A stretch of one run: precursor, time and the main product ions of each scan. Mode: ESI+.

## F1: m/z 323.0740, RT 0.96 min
139.0394:100 140.0440:11 153.0208:11 155.0347:5

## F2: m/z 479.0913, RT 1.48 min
139.0391:100 140.0447:7 163.0385:7 179.0014:4 181.0513:5 206.9972:8 225.0064:10 237.0075:4 243.0163:12 261.0284:8 289.0689:6 335.0601:4 345.0275:13 363.0370:26 364.0412:5 375.0385:4 381.0504:10 393.0481:4

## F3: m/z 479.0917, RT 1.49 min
139.0389:100 140.0423:10 163.0393:7 181.0506:3 194.9971:3 206.9978:8 225.0079:12 237.0080:4 243.0182:11 261.0288:7 289.0718:3 319.0145:6 326.0557:4 345.0269:12 363.0404:25 364.0364:4 381.0501:10

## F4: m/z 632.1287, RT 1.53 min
139.0391:100 140.0421:8 151.0389:9 163.0386:4 169.0500:9 181.0495:14 289.0707:9 307.0813:82 308.0848:13 326.0533:6 329.0631:59 330.0674:7 335.0601:6 344.0668:3 345.0303:4 363.0375:7 381.0511:4 531.0815:4

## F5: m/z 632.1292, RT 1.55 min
139.0389:100 140.0417:6 151.0389:8 163.0386:3 169.0495:8 181.0498:13 289.0702:7 307.0814:67 308.0835:11 326.0554:4 329.0631:45 330.0669:5 335.0601:5 345.0272:3 363.0384:9 381.0490:3

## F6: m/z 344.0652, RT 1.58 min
134.9755:4 139.0385:100 140.0440:6 163.0390:4 179.0067:5 194.9981:6 197.0127:8 206.9981:14 213.0082:10 221.0155:5 222.9930:4 225.0069:20 237.0086:4 239.0208:8 243.0146:19 261.0239:9 271.0558:5 319.0101:5

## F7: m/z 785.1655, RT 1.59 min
139.0385:100 169.0496:10 181.0471:9 289.0715:19 307.0810:69 308.0860:14 326.0528:56 335.0615:41 344.0667:28 345.0274:17 363.0400:28 381.0526:12 393.0475:21 477.1029:10 483.0627:14 513.0692:24 531.0773:25 532.0800:13

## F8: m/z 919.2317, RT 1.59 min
139.0390:49 140.0413:5 151.0385:6 169.0492:5 181.0501:8 289.0699:7 307.0809:100 308.0836:19 617.1303:7

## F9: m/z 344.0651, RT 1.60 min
139.0389:100 180.9792:5 194.9970:6 206.9977:9 213.0072:6 225.0073:12 239.0224:11 243.0201:15 261.0276:6

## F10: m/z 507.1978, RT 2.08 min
129.1033:6 139.0376:32 140.0416:7 153.0173:8 153.0551:8 158.0804:18 163.0336:8 165.0541:58 166.0564:5 175.1073:38 181.0505:20 195.0879:19 223.0625:12 232.0704:10 320.1075:16 333.0972:100 334.0989:20 505.1732:7

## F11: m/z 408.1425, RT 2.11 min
144.0371:10 153.0426:5 166.0451:17 175.0505:7 194.0803:7 195.0853:15 204.0628:16 210.0749:5 214.0610:10 217.0696:72 223.0674:22 232.0720:100 235.0788:8 241.0766:62 269.0549:10 273.0508:5 287.0685:7 320.1060:33

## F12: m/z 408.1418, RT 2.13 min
144.0368:8 166.0453:14 175.0502:8 194.0790:8 195.0572:7 195.0870:11 204.0619:11 210.0776:7 214.0614:7 217.0697:79 223.0668:19 232.0723:100 233.0745:5 235.0797:9 241.0772:71 269.0571:8 287.0669:8 320.1065:32

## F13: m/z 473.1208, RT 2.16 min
84.9609:50 102.9698:6 147.0430:5 195.0859:24 232.0751:6 241.0773:3 279.0395:35 280.0387:7 283.0605:11 287.0656:6 297.0505:97 298.0550:11 301.0724:6 311.0691:5 315.0608:100 316.0640:14 320.1066:4 471.0982:3

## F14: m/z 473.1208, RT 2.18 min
84.9603:41 102.9711:4 195.0880:14 232.0724:4 269.0588:4 279.0407:42 280.0428:4 283.0601:7 295.0314:5 297.0518:100 298.0543:13 301.0731:6 315.0609:74 316.0623:10 320.0995:4

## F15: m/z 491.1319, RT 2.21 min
138.0659:5 195.0883:97 196.0889:6 251.0228:41 267.0190:21 269.0339:100 270.0384:9 295.0098:13 297.0494:9 299.0102:6 313.0223:25 315.0576:7 331.2148:6 353.0770:7

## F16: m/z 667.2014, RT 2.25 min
84.9606:7 195.0872:14 279.0406:39 280.0371:5 297.0500:100 298.0537:11 315.0612:89 316.0656:11 473.1235:6 622.0274:22 623.0311:4

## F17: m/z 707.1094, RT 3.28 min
139.0393:100 140.0414:8 151.0387:9 153.0190:12 163.0378:9 205.0500:13 289.0706:76 290.0715:10 327.0205:12 345.0293:25 347.0052:6 363.0364:18 377.0187:9 497.0394:12 515.0500:20 516.0524:8 667.0639:9 685.0720:15

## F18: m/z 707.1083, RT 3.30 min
139.0385:100 140.0412:10 151.0374:13 153.0185:9 163.0396:14 205.0499:13 289.0712:57 290.0758:9 327.0187:9 345.0281:28 363.0379:19 377.0204:9 381.0452:7 383.0288:7 497.0386:10 515.0471:18 667.0590:8 685.0753:13

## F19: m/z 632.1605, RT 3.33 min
139.0390:53 153.0170:4 165.0549:100 166.0587:14 177.0530:16 315.0886:15 316.0882:4 333.0986:24 334.1017:5 485.1048:16 486.1068:4

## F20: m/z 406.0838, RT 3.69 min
98.9770:4 170.9977:3 185.0126:3 192.0471:6 197.1170:18 201.0080:13 203.0244:5 219.0183:19 237.0329:14 303.0501:100 304.0563:19 305.0593:5 359.0055:4 377.0172:16 395.0285:11

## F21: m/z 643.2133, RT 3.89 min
123.0442:40 129.1035:6 149.0580:19 150.0621:3 153.0185:23 158.0806:18 165.0549:70 166.0557:8 175.1086:55 176.1126:4 177.0548:29 299.0918:27 300.0973:4 317.1025:100 318.1068:15 319.1111:3 469.1120:30 470.1186:7

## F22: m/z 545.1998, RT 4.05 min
139.0385:6 153.0171:3 207.1032:4 283.0654:3 313.0708:11 343.0849:3 365.1331:3 367.0804:15 385.0908:13 403.1037:47 543.1845:10 545.2003:100

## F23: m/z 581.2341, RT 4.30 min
139.0359:2 151.0732:2 159.0413:12 195.0965:3 203.0687:2 382.1276:3 384.1494:4 385.1577:2 578.2202:2 579.2201:52 581.2366:100

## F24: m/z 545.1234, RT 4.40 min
119.0489:7 147.0441:100 148.0469:14 201.0056:9 219.0198:8 237.0285:8 273.0305:5 311.0488:4 319.0734:4 329.0570:10 347.0648:15 365.0740:24 383.0882:6 394.1017:4 395.0290:4 491.1096:21 492.1088:4 509.1165:4

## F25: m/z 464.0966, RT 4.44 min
119.0497:8 147.0445:100 148.0475:6 219.0210:6 225.0079:5 239.0219:6 303.0500:18 305.1730:5 329.0545:6 331.0706:5 340.9967:5 347.0641:5 359.0086:20 377.0180:38 378.0201:8 395.0288:28 396.0252:6 419.0320:10

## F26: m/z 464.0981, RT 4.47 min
119.0492:8 147.0433:100 148.0488:9 182.9990:3 243.0227:3 257.0389:3 303.0496:9 303.0809:3 340.9995:7 347.0645:4 359.0085:21 377.0181:28 378.0228:7 395.0291:18 419.0257:4

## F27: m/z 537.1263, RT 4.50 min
119.0493:10 147.0442:100 148.0459:14 195.0888:5 201.0067:9 219.0177:12 237.0304:8 255.0664:8 256.0680:8 261.0319:5 273.0264:6 287.0502:8 305.0593:4 329.0551:3 347.0674:9 365.0750:30 366.0831:4 491.1107:14

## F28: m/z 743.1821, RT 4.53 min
119.0506:6 127.0401:5 147.0436:100 148.0477:24 165.0530:13 219.1033:4 279.0852:4 287.0569:4 291.0875:12 303.0489:50 304.0476:10 309.0992:14

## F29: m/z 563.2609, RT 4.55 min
139.0395:30 147.0482:7 151.0398:18 158.0774:11 163.0415:11 167.0726:7 175.1072:20 181.0467:11 221.1175:33 257.0782:8 269.1775:16 273.0813:9 285.0740:19 309.2060:8 319.0818:100 320.0833:22 389.1612:35 390.1665:17

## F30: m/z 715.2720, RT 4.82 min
139.0381:79 140.0424:10 151.0345:12 153.0188:13 158.0800:15 163.0391:21 165.0899:5 175.1072:21 221.1169:100 233.1200:29 301.0759:10 319.0797:12 541.1740:9

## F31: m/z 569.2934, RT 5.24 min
139.0410:2 184.0783:2 259.0835:4 408.2502:2 497.2391:2 567.2659:2 569.2908:100

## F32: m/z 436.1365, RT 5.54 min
254.0813:46 255.0859:8 286.1080:22 287.1158:3 308.0896:100 309.0919:15 310.0956:4

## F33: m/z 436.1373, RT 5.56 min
254.0822:60 255.0869:9 276.0688:4 286.1084:30 287.1133:5 308.0886:100 309.0948:17 310.0952:3

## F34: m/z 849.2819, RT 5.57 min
286.1099:3 308.0897:100 309.0939:20 436.1359:16 437.1376:9

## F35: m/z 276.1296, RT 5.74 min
88.0772:10 106.0870:3 230.2449:3 256.2643:18 257.2684:4 274.2738:100

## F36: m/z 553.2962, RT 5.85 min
184.0744:8 195.0864:13 389.2248:4 551.1953:4 551.2828:100 553.3032:16

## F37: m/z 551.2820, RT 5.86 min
184.0759:18 195.0884:11 389.2267:4 549.3752:4 551.2830:100

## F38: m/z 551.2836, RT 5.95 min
184.0745:8 389.2293:7 551.2833:100

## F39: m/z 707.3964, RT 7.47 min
184.0749:9 429.1745:7 519.2907:12 520.3112:4 705.3887:3 707.3965:100

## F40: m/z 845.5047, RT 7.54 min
184.0748:6 227.1243:2 245.1374:2 313.2730:3 335.2575:3 535.2913:4 536.2922:2 551.2805:3 552.2864:2 609.4643:1 842.4773:2 843.4883:6 845.5026:100

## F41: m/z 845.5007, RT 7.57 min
184.0729:5 273.1797:1 275.1967:2 276.2077:1 291.1975:1 313.2735:2 333.2067:2 335.2579:2 336.2630:2 365.2293:1 535.2814:4 536.2805:2 551.2823:3 587.4593:2 603.4634:1 609.4479:2 843.4859:5 845.5009:100

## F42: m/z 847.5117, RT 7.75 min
184.0729:4 291.1925:2 313.2718:3 335.2584:3 351.2118:2 432.2477:3 432.7484:2 519.2920:5 520.3026:2 567.2745:2 569.2917:2 843.4819:3 844.4890:8 845.3483:2 845.5020:48 847.5164:100

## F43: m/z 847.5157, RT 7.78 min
184.0721:2 273.1863:1 291.1944:3 313.2730:3 335.2603:2 336.2579:3 351.2178:2 365.2380:3 432.7430:1 519.2967:6 520.3000:2 567.2772:2 569.2912:3 603.4616:2 843.4860:2 844.4892:6 845.5013:40 847.5174:100

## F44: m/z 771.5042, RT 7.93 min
91.0382:4 184.0699:3 517.4059:4 527.3676:3 535.4146:3 591.4435:6 609.4510:100 610.4523:46 611.4601:9 771.4998:29

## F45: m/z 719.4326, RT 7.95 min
184.0736:3 441.1822:3 441.2136:7 442.2065:2 519.2946:11 520.2938:6 719.4334:100

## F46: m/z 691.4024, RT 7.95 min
121.1022:3 184.0737:24 261.2229:3 313.2769:5 335.2554:3 413.1788:5 437.1506:3 519.2953:13 520.2869:4 691.4028:100

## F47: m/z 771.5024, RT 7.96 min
501.3569:4 517.3990:6 527.3715:3 535.4150:5 591.4370:7 609.4508:100 610.4537:46 611.4586:13 771.5023:27

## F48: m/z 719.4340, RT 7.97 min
127.0390:1 313.2763:2 335.2622:2 441.2100:5 442.2129:2 519.2903:11 520.2949:4 719.4319:100

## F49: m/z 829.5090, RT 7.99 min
184.0725:10 313.2791:1 317.2062:1 333.2383:1 335.2581:1 535.2886:10 536.2911:3 537.2999:1 610.4513:1 719.4214:1 827.4921:2 829.5064:100

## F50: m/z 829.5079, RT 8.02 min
135.1208:1 184.0742:18 185.0767:2 277.2144:1 313.2752:2 335.2515:2 337.2741:1 495.3468:1 535.2874:9 536.2863:2 569.4577:1 647.4799:2 826.5428:1 827.4874:3 829.5073:100

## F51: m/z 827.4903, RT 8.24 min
184.0732:12 273.1810:4 313.2722:6 335.2565:4 337.2705:2 349.2384:5 519.2961:4 520.2971:2 549.2615:7 550.2684:3 587.4678:3 645.4707:3 824.5280:3 825.4596:3 827.4919:100

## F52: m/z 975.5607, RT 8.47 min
259.2062:1 260.2104:1 313.2744:1 333.2415:2 335.2568:2 336.2635:1 487.2598:2 487.7697:1 612.4706:1 613.4642:1 681.3436:3 682.3544:1 697.3391:2 973.5449:1 975.5648:100

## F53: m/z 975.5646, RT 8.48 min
259.2081:2 261.2164:1 333.2469:1 335.2599:1 336.2597:1 487.2649:1 487.7690:1 488.2730:1 612.4665:1 613.4805:1 681.3410:3 697.3419:2 698.3389:1 813.5080:1 973.5660:1 975.5659:100

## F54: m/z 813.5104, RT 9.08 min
184.0740:5 259.2054:1 317.2097:1 335.2525:1 497.3082:1 519.2928:10 520.2966:2 535.2881:5 536.2883:1 612.4644:1 813.5121:100

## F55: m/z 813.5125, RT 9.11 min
184.0737:7 259.2050:1 335.2580:1 336.2608:1 519.2940:7 520.2934:2 535.2866:7 536.2903:2 811.4996:1 813.5122:100

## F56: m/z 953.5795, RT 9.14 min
259.2016:2 260.2086:1 313.2744:1 314.2780:1 590.4888:2 659.3583:1 660.3589:1 697.3357:2 698.3492:1 813.5134:6 814.5147:5 815.5228:2 953.5800:100

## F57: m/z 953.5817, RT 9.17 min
335.2507:2 337.2756:2 423.3403:2 590.4806:2 614.4878:2 659.3408:2 697.3444:3 813.5236:2 893.4647:2 951.5842:3 953.5801:100

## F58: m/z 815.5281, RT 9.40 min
184.0733:64 185.0731:4 521.3062:5 522.3107:3 535.2878:6 813.5143:3 815.5272:100

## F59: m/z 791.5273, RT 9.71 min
184.0735:11 497.3047:7 498.3139:2 535.2875:9 536.2955:3 605.5493:3 613.4799:5 737.4644:4 791.5274:100

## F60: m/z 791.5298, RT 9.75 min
184.0736:14 185.0824:2 219.1784:2 259.2109:2 277.2189:3 335.2590:3 337.2745:11 338.2792:3 451.3737:3 452.3767:4 497.3140:4 535.2903:5 613.4854:11 614.4864:5 737.4757:4 789.5038:3 791.5267:100

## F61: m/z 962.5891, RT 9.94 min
681.3492:8 682.3437:3 683.3638:6 684.3580:3 736.5355:6 737.5464:4 795.5032:2 799.5220:2 962.5907:100

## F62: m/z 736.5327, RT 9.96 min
736.3677:2 736.5343:100

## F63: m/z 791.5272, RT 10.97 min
190.8967:5 191.9062:5 535.2924:13 536.2876:4 615.5131:4 789.5468:18 791.5279:100

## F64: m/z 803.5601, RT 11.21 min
521.3071:16 522.3072:5 523.3214:7 524.3274:6 803.5644:100

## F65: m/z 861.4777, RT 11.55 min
190.9059:2 583.2560:5 605.2387:5 639.4968:4 861.4736:100

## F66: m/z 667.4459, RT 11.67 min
651.4242:10 651.7731:6 667.4409:100

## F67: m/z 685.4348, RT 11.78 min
685.2646:1 685.4354:100

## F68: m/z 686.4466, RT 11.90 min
132.9865:3 452.2900:3 475.2874:4 670.7757:6 671.1243:5 671.7891:3 683.4447:5 686.4478:100

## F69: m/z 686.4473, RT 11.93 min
670.7897:5 671.1108:5 686.4517:100

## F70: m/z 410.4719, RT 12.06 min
158.9607:4 410.4727:100

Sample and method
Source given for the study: food metagenome
MS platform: maXis
Study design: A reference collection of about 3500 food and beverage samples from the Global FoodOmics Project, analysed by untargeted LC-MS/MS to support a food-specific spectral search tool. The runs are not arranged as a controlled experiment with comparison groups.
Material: food and beverage
Method: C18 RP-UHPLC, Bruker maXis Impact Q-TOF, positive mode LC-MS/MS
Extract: ethanol
Study: Global Foodomics dataset 3500
Tags: food
MassIVE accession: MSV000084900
